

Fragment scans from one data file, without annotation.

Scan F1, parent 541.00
strong (>30%): 73.0000
medium (5-30%): 41.0000 43.0000 45.0000 55.0000 56.0000 57.0000 69.0000 70.0000 74.0000 75.0000 83.0000 97.0000 147.0000 207.0000 281.0000 341.0000
weak (<5%): 42.0000 67.0000 82.0000 84.0000 111.0000 133.0000 191.0000 221.0000 223.0000 267.0000 327.0000 355.0000

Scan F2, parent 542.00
strong (>30%): 73.0000
medium (5-30%): 45.0000 147.0000 207.0000 221.0000 223.0000 281.0000
weak (<5%): 43.0000 44.0000 57.0000 74.0000 75.0000 85.0000 148.0000 208.0000 222.0000 295.0000 341.0000

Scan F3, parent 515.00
strong (>30%): 91.0000 106.0000
medium (5-30%): 40.0000 50.0000 51.0000 63.0000 65.0000 77.0000 78.0000 92.0000 103.0000 105.0000
weak (<5%): 43.0000 52.0000 53.0000 62.0000 68.0000 79.0000 90.0000 96.0000

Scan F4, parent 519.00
strong (>30%): 73.0000 207.0000
medium (5-30%): 45.0000 74.0000 133.0000 191.0000 208.0000 209.0000 295.0000
weak (<5%): 59.0000 70.0000 75.0000 177.0000

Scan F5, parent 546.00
strong (>30%): 91.0000 119.0000
medium (5-30%): 41.0000 43.0000 55.0000 82.0000 83.0000 92.0000 104.0000 105.0000 133.0000 147.0000 180.0000
weak (<5%): 54.0000 78.0000 79.0000 85.0000 103.0000 106.0000 115.0000 117.0000 120.0000 161.0000 231.0000

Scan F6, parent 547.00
strong (>30%): 128.0000
medium (5-30%): 43.0000 50.0000 51.0000 59.0000 62.0000 63.0000 64.0000 65.0000 67.0000 73.0000 74.0000 75.0000 76.0000 77.0000 78.0000 87.0000 92.0000 93.0000 102.0000 120.0000 126.0000 127.0000 129.0000
weak (<5%): 44.0000 52.0000 55.0000 61.0000 79.0000 81.0000 95.0000 101.0000 110.0000 130.0000 267.0000 281.0000

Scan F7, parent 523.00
strong (>30%): 133.0000 149.0000
medium (5-30%): 47.0000 61.0000 67.0000 75.0000 89.0000 115.0000 134.0000 135.0000 150.0000 151.0000
weak (<5%): 58.0000 73.0000 74.0000 77.0000 103.0000 105.0000 119.0000

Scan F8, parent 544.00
strong (>30%): 73.0000
medium (5-30%): 41.0000 56.0000 60.0000 74.0000 75.0000 147.0000 207.0000 221.0000 222.0000 281.0000 295.0000
weak (<5%): 42.0000 45.0000 59.0000 70.0000 71.0000 72.0000 79.0000 81.0000 97.0000 103.0000 110.0000 111.0000 121.0000 125.0000 133.0000 148.0000 149.0000 193.0000 223.0000 296.0000 341.0000 369.0000

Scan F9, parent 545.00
strong (>30%): 41.0000 53.0000 55.0000 65.0000 67.0000 77.0000 79.0000 81.0000 91.0000 93.0000 105.0000 107.0000 121.0000 133.0000 189.0000
medium (5-30%): 43.0000 51.0000 68.0000 69.0000 73.0000 78.0000 92.0000 94.0000 95.0000 106.0000 108.0000 109.0000 117.0000 119.0000 120.0000 122.0000 123.0000 134.0000 147.0000 161.0000 204.0000

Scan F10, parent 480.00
strong (>30%): 41.0000 43.0000 73.0000
medium (5-30%): 42.0000 45.0000 51.0000 53.0000 55.0000 56.0000 57.0000 58.0000 67.0000 68.0000 69.0000 71.0000 74.0000 75.0000 77.0000 81.0000 82.0000 91.0000 92.0000 93.0000 105.0000 133.0000 134.0000 141.0000 327.0000 328.0000
weak (<5%): 40.0000 50.0000 59.0000 63.0000 83.0000 84.0000 341.0000

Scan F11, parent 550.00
strong (>30%): 41.0000 77.0000 91.0000 93.0000 119.0000 121.0000
medium (5-30%): 42.0000 43.0000 51.0000 52.0000 53.0000 54.0000 55.0000 56.0000 57.0000 63.0000 65.0000 70.0000 78.0000 79.0000 103.0000 105.0000 115.0000 117.0000 120.0000 134.0000 136.0000
weak (<5%): 50.0000 58.0000 62.0000 64.0000 66.0000 83.0000 89.0000 92.0000 104.0000

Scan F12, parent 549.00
strong (>30%): 73.0000 91.0000 149.0000
medium (5-30%): 51.0000 52.0000 59.0000 63.0000 65.0000 74.0000 77.0000 78.0000 79.0000 89.0000 103.0000 104.0000 105.0000 115.0000 117.0000 119.0000 121.0000 133.0000 134.0000 150.0000 164.0000 327.0000 415.0000
weak (<5%): 40.0000 41.0000 42.0000 43.0000 53.0000 75.0000 92.0000 93.0000 99.0000 116.0000
